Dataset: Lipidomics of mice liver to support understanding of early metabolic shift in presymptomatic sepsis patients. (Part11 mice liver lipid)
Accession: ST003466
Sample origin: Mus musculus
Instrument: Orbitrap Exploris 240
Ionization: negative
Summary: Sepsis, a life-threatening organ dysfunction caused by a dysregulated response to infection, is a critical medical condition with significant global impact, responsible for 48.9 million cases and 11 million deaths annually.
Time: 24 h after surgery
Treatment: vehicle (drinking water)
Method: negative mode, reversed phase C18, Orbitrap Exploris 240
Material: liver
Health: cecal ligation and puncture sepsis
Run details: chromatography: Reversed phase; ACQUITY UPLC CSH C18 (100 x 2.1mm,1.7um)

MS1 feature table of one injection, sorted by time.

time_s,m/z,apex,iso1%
485,926.498,1.2e5,57
485,1098.443,1.0e5,-
485,898.501,8.9e4,-
485,969.490,8.3e4,-
485,1076.177,7.9e4,-
486,1092.426,1.9e5,50
486,1030.455,1.8e5,66
486,849.495,1.5e5,-
486,1038.132,1.2e5,-
486,1079.112,1.2e5,-
486,910.451,7.7e4,-
486,773.533,4.9e5,-
486,853.579,4.3e5,-
486,922.077,2.0e5,-
486,862.490,1.9e5,62
486,1024.436,1.5e5,65
486,824.481,1.3e5,-
486,978.441,8.6e4,-
487,934.105,2.9e5,-
487,924.076,2.5e5,-
487,878.591,8.5e4,-
488,900.182,1.4e5,58
488,861.184,1.2e5,58
488,923.078,1.8e5,-
488,859.184,1.5e5,-
488,768.536,8.9e4,-
489,933.107,4.0e5,-
489,815.178,3.9e5,-
489,865.591,3.2e5,46
489,774.536,2.4e5,-
489,892.172,2.0e5,80
489,935.104,2.0e5,-
489,925.077,1.5e5,-
489,343.994,1.5e5,-
489,1480.038,1.3e5,87
489,787.574,1.2e5,-
489,671.099,9.7e4,-
489,895.160,8.1e4,-
489,231.871,8.1e4,-
490,854.590,4.8e5,-
490,816.179,3.4e5,83
490,796.597,1.6e5,-
490,927.561,1.4e5,56
490,258.952,7.8e4,-
490,494.245,3.0e5,-
490,1048.428,1.4e5,48
490,860.186,1.3e5,-
490,896.425,1.2e5,-
490,970.414,8.5e4,-
490,654.088,8.3e4,46
490,841.458,7.7e4,-
490,862.597,7.4e4,-
491,932.106,4.2e5,-
491,798.469,2.4e5,-
491,974.423,2.3e5,-
491,875.158,1.8e5,-
491,919.476,1.2e5,-
491,208.977,1.1e5,-
491,862.441,8.1e4,71
491,936.104,7.8e4,-
491,861.448,7.4e4,-
492,851.485,3.2e5,24
492,855.596,2.4e5,34
492,866.455,1.5e5,-
492,835.459,1.2e5,-
492,829.493,1.1e5,55
492,512.166,1.1e5,-
492,653.089,1.1e5,-
492,880.195,8.2e4,-
492,492.361,7.9e4,-
492,790.536,4.2e5,56
492,772.466,3.2e5,52
492,521.082,2.9e5,41
492,1430.024,2.9e5,81
492,876.479,2.4e5,53
492,1042.411,1.8e5,52
492,859.433,1.3e5,67
492,494.106,1.2e5,-
492,1110.398,1.1e5,-
492,928.426,1.0e5,89
492,918.407,9.7e4,54
492,973.421,9.3e4,-
492,897.480,8.1e4,49
492,1104.382,7.6e4,-
493,788.523,3.6e5,58
493,812.475,3.3e5,49
493,980.439,2.8e5,48
493,810.566,2.0e5,50
493,799.482,1.9e5,39
493,848.486,1.9e5,-
493,918.470,1.9e5,-
493,881.193,7.5e4,72
494,834.451,1.9e5,-
494,828.490,1.7e5,-
494,306.937,1.7e5,-
494,902.425,1.5e5,52
494,1452.005,1.5e5,92
494,840.453,1.2e5,-
494,879.194,1.2e5,-
494,777.503,9.4e4,-
494,867.464,8.6e4,-
494,747.475,1.1e5,63
494,723.426,1.0e5,-
494,944.465,1.0e5,57
494,595.100,9.7e4,-
494,975.427,9.7e4,95
494,873.473,8.9e4,80
494,211.949,8.7e4,-
494,543.224,7.6e4,-
494,874.339,7.6e4,-
496,608.331,1.0e5,-
496,902.114,8.0e4,-
496,814.501,1.4e5,51
496,793.169,1.2e5,81
496,820.186,7.7e4,-
497,937.181,7.8e4,71
500,568.494,2.9e5,38
500,585.485,9.5e4,42
500,558.466,1.7e5,36
500,636.482,1.1e5,45
501,899.565,3.9e5,51
503,255.822,1.4e5,-
503,274.960,9.8e4,-
505,799.454,2.4e5,54
505,727.496,1.8e5,35
505,793.450,1.1e5,-
505,839.493,1.0e5,-
505,836.541,8.2e4,52
505,745.467,2.3e5,42
505,795.485,1.5e5,52
505,844.511,1.3e5,47
505,906.481,1.1e5,43
505,817.158,7.8e4,75
506,749.442,4.3e5,45
506,748.309,3.8e5,41
506,677.480,2.6e5,39
506,800.322,2.2e5,53
506,798.325,2.0e5,55
506,812.544,1.3e5,-
506,492.109,1.2e5,-
507,758.338,2.0e5,44
507,502.137,1.9e5,30
507,257.819,1.5e5,-
507,752.304,1.2e5,42
507,209.834,8.2e4,-
507,212.911,7.9e4,-
507,1022.430,7.6e4,64
507,816.576,4.3e5,60
507,215.868,2.6e5,-
507,207.837,2.5e5,-
507,798.481,2.4e5,-
507,205.840,2.3e5,-
507,838.491,2.2e5,-
507,239.949,2.1e5,-
507,229.920,1.5e5,-
507,217.866,1.5e5,-
507,902.496,1.5e5,43
507,225.897,1.4e5,-
507,944.485,1.3e5,58
507,874.502,8.7e4,61
507,1136.414,8.7e4,56
508,876.498,4.0e5,49
508,1006.455,2.4e5,46
508,854.506,1.5e5,53
508,825.498,1.2e5,45
508,892.472,9.4e4,72
508,1482.054,8.9e4,103
508,996.430,7.4e4,-
509,938.468,4.8e5,53
509,860.470,1.5e5,45
509,824.484,1.4e5,-
509,1068.426,1.3e5,65
509,922.492,8.2e4,-
509,1000.439,1.5e5,57
510,1074.443,9.0e4,-
511,772.528,3.3e5,46
512,221.842,3.4e5,-
516,310.931,1.9e5,-
517,576.863,8.5e4,-
517,638.834,8.4e4,-
517,321.904,8.4e4,-
520,812.581,1.5e5,49
520,894.481,9.4e4,47
521,832.510,1.5e5,47
522,878.591,2.3e5,58
523,440.889,2.4e5,-
523,378.918,1.5e5,-
524,752.523,1.2e5,-
526,508.876,1.4e5,-
526,766.533,2.2e5,39
527,709.552,9.0e4,49
528,884.563,1.7e5,52
529,946.532,8.7e4,56
530,838.596,1.5e5,53
532,887.565,1.4e5,58
534,776.322,1.9e5,46
534,775.328,9.6e4,-
534,288.936,2.5e5,-
534,570.846,1.3e5,-
534,294.885,1.2e5,-
534,434.872,1.2e5,-
535,776.461,8.1e4,40
536,774.325,2.0e5,-
536,703.497,1.3e5,39
536,771.484,1.2e5,54
536,784.354,8.8e4,52
537,775.458,2.2e5,-
537,852.470,1.2e5,-
538,790.500,1.9e5,54
538,1087.128,3.1e5,56
538,252.997,2.7e5,-
539,494.245,3.3e5,-
539,1085.128,2.8e5,99
539,254.957,1.8e5,-
539,842.591,1.3e5,-
539,1023.198,1.2e5,70
540,854.591,3.8e5,54
540,204.974,2.2e5,-
540,211.949,9.6e4,-
540,1067.515,9.5e4,-
540,257.955,8.8e4,-
540,1010.555,2.4e5,30
540,843.588,1.6e5,47
540,1207.498,9.2e4,-
540,1108.552,8.3e4,-
541,1089.125,1.2e5,-
541,465.247,1.1e5,-
541,1093.521,9.2e4,-
541,1025.535,8.2e4,-
541,977.171,8.0e4,82
541,347.020,7.8e4,-
541,203.082,7.6e4,-
542,936.550,2.8e5,57
542,1144.525,2.5e5,61
542,607.328,2.3e5,-
542,907.207,2.1e5,-
542,491.359,1.8e5,32
542,1021.198,1.8e5,89
542,1025.156,1.8e5,-
542,1030.538,1.5e5,62
542,821.155,1.4e5,40
542,1066.512,1.4e5,-
542,1212.514,1.1e5,56
542,1012.572,1.1e5,57
542,565.281,1.1e5,34
542,1040.567,1.1e5,57
542,1134.499,9.6e4,58
542,1274.482,9.2e4,69
542,313.078,8.7e4,-
542,1020.519,8.5e4,89
542,1005.540,7.8e4,87
542,930.554,3.5e5,63
542,728.107,2.7e5,-
542,729.106,2.5e5,38
542,895.581,2.3e5,62
542,908.209,2.0e5,84
542,1027.160,2.0e5,60
542,992.571,2.0e5,68
542,1138.508,1.9e5,62
542,271.007,1.9e5,-
542,203.087,1.5e5,-
542,1082.554,1.4e5,85
542,999.528,1.0e5,83
542,757.538,8.8e4,43
542,1160.497,8.2e4,-
542,1068.509,8.0e4,-
542,955.120,7.9e4,-
543,727.108,3.7e5,-
543,962.553,2.1e5,77
543,1206.495,1.5e5,-
543,943.184,1.3e5,91
543,1060.561,1.1e5,81
543,1092.509,9.9e4,-
543,1026.526,9.7e4,53
543,1069.514,9.5e4,-
543,1007.124,7.9e4,65
543,1137.504,7.6e4,-
544,1026.160,1.8e5,-
544,1004.538,1.3e5,-
544,1014.505,9.6e4,-
544,998.524,1.8e5,-
544,946.182,9.9e4,75
544,728.525,8.9e4,53
544,313.054,8.9e4,-
544,1082.489,8.0e4,-
546,228.960,2.2e5,-
546,820.512,1.3e5,52
546,791.542,1.1e5,-
546,201.071,8.4e4,-
546,953.122,9.4e4,74
546,882.481,7.8e4,-
547,766.538,1.9e5,45
548,749.532,2.5e5,29
548,847.550,1.4e5,32
548,308.908,9.3e4,-
548,909.521,7.9e4,35
549,904.606,1.8e5,69
549,846.547,2.9e5,-
549,976.505,1.0e5,56
549,914.535,8.9e4,-
551,908.517,1.5e5,-
551,838.558,1.3e5,52
551,768.532,1.0e5,-
551,775.458,2.3e5,43
552,771.484,1.3e5,40
552,263.889,8.9e4,-
553,774.325,3.4e5,37
553,784.354,1.4e5,55
553,261.892,1.4e5,-
553,200.859,1.3e5,-
553,703.497,1.4e5,54
557,242.943,3.9e5,-
558,257.819,1.2e5,-
558,255.822,1.2e5,-
558,303.939,7.4e4,-
561,341.049,4.2e5,15
561,854.591,2.5e5,57
562,790.539,4.8e5,53
563,821.499,2.4e5,44
563,824.340,2.4e5,46
563,235.926,2.1e5,-
563,754.514,1.7e5,-
564,834.369,1.6e5,57
564,869.480,1.2e5,56
564,212.946,7.5e4,-
565,925.513,1.2e5,-
565,753.512,3.7e5,-
565,699.476,2.0e5,-
565,740.523,1.6e5,53
565,993.498,1.1e5,-
565,698.513,1.0e5,39
565,797.477,8.5e4,-
565,931.525,7.9e4,-
566,1085.127,1.9e5,108
566,1138.497,1.3e5,69
566,804.653,1.3e5,-
566,1060.483,1.2e5,-
566,701.474,1.1e5,-
566,875.571,1.0e5,-
566,967.554,9.8e4,-
567,1071.512,1.8e5,43
567,940.490,1.2e5,-
567,1010.553,9.0e4,-
567,1193.447,8.6e4,90
567,890.550,8.1e4,-
567,1132.479,2.0e5,70
567,700.479,1.2e5,-
567,991.508,1.1e5,-
568,856.538,4.5e5,55
568,862.534,3.7e5,48
568,821.565,3.0e5,58
568,1064.491,2.6e5,-
568,918.555,2.5e5,56
568,956.524,1.9e5,63
568,1018.494,1.4e5,85
568,1200.468,1.4e5,-
568,1088.127,1.4e5,58
568,744.555,8.1e4,-
568,1087.490,7.8e4,-
568,932.521,7.6e4,-
569,888.537,2.8e5,70
569,826.476,2.8e5,36
569,924.509,2.6e5,-
569,930.521,1.6e5,-
569,1008.473,1.2e5,-
569,946.503,1.1e5,-
569,223.028,1.0e5,-
569,1024.511,8.5e4,-
569,987.546,8.4e4,55
569,941.495,7.8e4,66
569,1070.508,3.3e5,-
569,1034.537,8.9e4,-
569,1190.439,7.5e4,60
569,1061.485,7.5e4,76
570,992.493,2.1e5,-
570,990.165,1.9e5,-
570,1009.547,1.8e5,-
570,1063.489,1.1e5,-
570,984.134,1.1e5,-
570,1086.483,1.0e5,-
570,951.519,9.2e4,-
571,921.150,1.3e5,-
571,1012.196,8.4e4,68
571,818.568,8.3e4,-
571,1076.460,8.2e4,-
571,950.507,7.8e4,-
571,727.108,4.0e5,70
571,907.207,3.4e5,80
571,946.182,1.6e5,-
571,922.151,1.3e5,77
571,933.215,1.1e5,82
571,966.207,7.7e4,-
572,980.133,3.1e5,84
572,972.106,2.8e5,62
572,1065.495,1.4e5,-
572,991.167,1.3e5,83
572,875.145,9.4e4,89
572,996.094,7.9e4,71
572,889.197,7.8e4,-
572,943.184,2.2e5,83
